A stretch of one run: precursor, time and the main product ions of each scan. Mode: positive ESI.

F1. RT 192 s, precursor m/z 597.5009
strong (>30%): 528.499
medium (5-30%): 136.973 154.986 170.960 172.998 268.914 283.748 395.466 472.490 498.494 507.530 508.984 519.495 519.997 528.992 529.498 537.505 565.962

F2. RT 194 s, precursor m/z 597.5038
strong (>30%): 528.500
medium (5-30%): 79.024 95.014 154.984 170.959 245.934 442.488 451.496 498.498 498.987 507.494 519.500 519.976 528.998 537.508
weak (<5%): 342.919 428.885 520.187

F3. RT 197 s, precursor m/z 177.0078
strong (>30%): 86.003 95.009 96.008 104.015
medium (5-30%): 77.989 86.995 87.998 97.006 105.012 116.007 117.005 118.001 125.011 126.009
weak (<5%): 91.054 118.995 146.009 147.004

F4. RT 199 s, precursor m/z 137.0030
strong (>30%): 86.993 95.010 95.999 104.016
medium (5-30%): 76.998 77.989 86.004 97.004 100.005 116.007 125.012
weak (<5%): 79.020 80.013 87.994 88.996 99.005 105.014 113.019

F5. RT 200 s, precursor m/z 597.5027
strong (>30%): 528.498
medium (5-30%): 95.010 136.975 154.982 155.971 170.961 172.996 186.991 201.133 385.474 451.477 472.495 498.499 519.494 529.002 529.505 537.507 565.970

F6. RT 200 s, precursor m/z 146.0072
strong (>30%): 86.994 95.010 104.014 134.922
medium (5-30%): 70.957 72.937 86.003 89.972 90.947 91.949 95.998 108.959 109.005 116.005 118.911 123.994 125.013 135.925

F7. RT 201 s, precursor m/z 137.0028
strong (>30%): 86.993 95.010 96.000 104.015
medium (5-30%): 76.998 77.988 86.003 87.995 99.008 116.007
weak (<5%): 72.988 85.959 85.982 90.948 102.951 105.005 106.012 125.013

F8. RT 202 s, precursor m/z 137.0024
strong (>30%): 86.993 95.010 95.999 104.015
medium (5-30%): 77.988 78.992 86.003 103.989 108.013 116.009 125.013
weak (<5%): 86.037 94.979 96.998 100.004 107.002 109.986 118.950

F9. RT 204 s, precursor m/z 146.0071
strong (>30%): 86.992 95.009 95.999 104.015
medium (5-30%): 72.939 77.986 86.003 86.969 87.925 90.948 91.946 93.957 97.007 116.910 134.920 135.901 136.919 136.935

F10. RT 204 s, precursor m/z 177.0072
strong (>30%): 95.009 96.006 104.015
medium (5-30%): 76.998 77.987 86.003 86.993 87.997 97.003 105.013 108.995 116.006 117.004 118.002 125.012 147.006
weak (<5%): 91.055 146.008

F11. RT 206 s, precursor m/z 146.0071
strong (>30%): 77.988 86.994 90.948 95.008 95.999 104.016 116.005 116.910 118.994
medium (5-30%): 70.953 71.958 72.932 79.021 86.002 100.914 125.015 128.991 135.922

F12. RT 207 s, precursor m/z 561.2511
strong (>30%): 423.218
medium (5-30%): 95.014 121.098 135.082 137.096 142.080 147.120 149.096 163.112 225.126 227.104 283.208 377.208 405.208 406.210 424.223 465.220 483.250

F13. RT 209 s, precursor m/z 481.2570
strong (>30%): 481.262
medium (5-30%): 117.067 131.087 135.082 145.064 173.062 187.074 205.089 407.226 421.236
weak (<5%): 119.089 137.097 143.083 159.078 178.098 211.146 361.217 371.209

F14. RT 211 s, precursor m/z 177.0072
strong (>30%): 95.009 104.015
medium (5-30%): 76.998 77.989 86.004 87.002 87.998 96.006 97.007 105.013 116.006 117.003 118.001 125.012 126.009 146.008 147.006
weak (<5%): 108.996

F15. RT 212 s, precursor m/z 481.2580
strong (>30%): 421.240 481.256
medium (5-30%): 117.069 119.088 121.104 123.084 131.088 145.061 147.119 171.119 173.063 180.094 197.142 201.091 219.118 295.130 302.160 407.222

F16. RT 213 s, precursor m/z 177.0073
strong (>30%): 95.010 104.015
medium (5-30%): 76.999 86.003 86.997 96.007 97.003 105.011 108.996 116.007 117.004 118.001 125.012 126.010 146.010
weak (<5%): 118.997 120.004 147.004

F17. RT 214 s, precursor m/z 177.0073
strong (>30%): 95.010 96.006 104.014
medium (5-30%): 76.998 86.004 86.994 88.000 97.004 105.013 108.995 116.006 117.005 118.000 125.013 126.011 146.007 147.005
weak (<5%): 91.055

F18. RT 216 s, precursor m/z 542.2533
strong (>30%): 105.036 402.213 542.254
medium (5-30%): 141.073 142.068 144.096 183.088 222.001 228.106 229.112 231.071 241.077 262.146 270.113 271.119 391.679 527.204 527.237

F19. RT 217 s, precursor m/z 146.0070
strong (>30%): 95.009 95.999 116.006
medium (5-30%): 69.937 70.958 72.934 86.005 86.993 87.993 88.969 90.950 99.006 104.016 104.910 108.959 116.982 124.993 134.922

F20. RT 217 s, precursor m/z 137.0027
strong (>30%): 86.004 86.993 95.010 95.999 104.014
medium (5-30%): 77.970 77.988 95.106 95.889 109.989 116.002
weak (<5%): 69.986 79.020 97.004 99.002 100.986 116.996 120.962

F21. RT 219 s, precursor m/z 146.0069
strong (>30%): 86.995 95.009 104.016
medium (5-30%): 70.957 76.997 77.981 86.003 88.965 90.952 95.049 96.001 107.007 107.916 116.006 116.907 117.973 127.979 134.922

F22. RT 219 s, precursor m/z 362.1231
strong (>30%): 98.975 116.987 134.998 176.990 195.002 213.011 223.109 254.999
medium (5-30%): 81.032 95.008 116.005 119.089 134.979 143.087 152.991 171.082 211.117 272.108

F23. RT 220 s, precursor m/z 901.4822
strong (>30%): 231.071 283.177 391.228 451.250
medium (5-30%): 105.069 109.098 121.100 132.002 171.104 173.096 197.135 199.111 233.080 240.953 243.139 255.140 373.227 452.262

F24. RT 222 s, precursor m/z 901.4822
strong (>30%): 391.229 451.250
medium (5-30%): 135.080 137.097 149.097 213.130 241.125 243.138 255.141 373.218 392.232 452.254
weak (<5%): 109.029 121.101 147.118 171.081 173.096 283.207

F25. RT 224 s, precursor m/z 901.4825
strong (>30%): 391.232 451.253
medium (5-30%): 121.063 121.099 145.103 161.135 163.076 173.096 175.082 199.113 241.125 243.143 251.111 255.140 268.181 373.222 452.255 594.201

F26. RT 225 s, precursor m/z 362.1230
strong (>30%): 98.974 116.986 134.997 153.008 176.991 195.003 213.014
medium (5-30%): 105.034 168.096 197.120 210.086 227.146 233.105 242.108 255.144 263.104 272.123 302.110

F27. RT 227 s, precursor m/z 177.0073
strong (>30%): 95.009 104.014
medium (5-30%): 86.003 86.992 87.996 91.055 96.006 97.004 105.014 116.006 117.005 117.998 125.011 147.007
weak (<5%): 107.001 109.987 138.003 146.008

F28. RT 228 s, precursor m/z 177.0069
strong (>30%): 95.009 96.003 104.015
medium (5-30%): 77.989 86.002 86.997 87.999 91.055 99.003 108.993 116.006 117.004 118.002 118.997 125.011 126.013 146.008 147.006

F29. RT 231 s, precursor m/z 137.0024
strong (>30%): 86.992 95.009 96.000
medium (5-30%): 77.985 87.997 103.958 104.015 116.006 125.016
weak (<5%): 78.982 86.005 87.078 88.079 97.001 98.982 102.954 104.064 118.988

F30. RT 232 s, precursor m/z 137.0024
strong (>30%): 77.987 86.993 95.010 95.999 104.014 116.007
medium (5-30%): 86.002 86.971 87.997 93.963 95.964 97.000 98.100 99.008 102.958 108.015 118.001 125.014

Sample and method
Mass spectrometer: Maxis II HD Bruker q-TOF
Run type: standard
Data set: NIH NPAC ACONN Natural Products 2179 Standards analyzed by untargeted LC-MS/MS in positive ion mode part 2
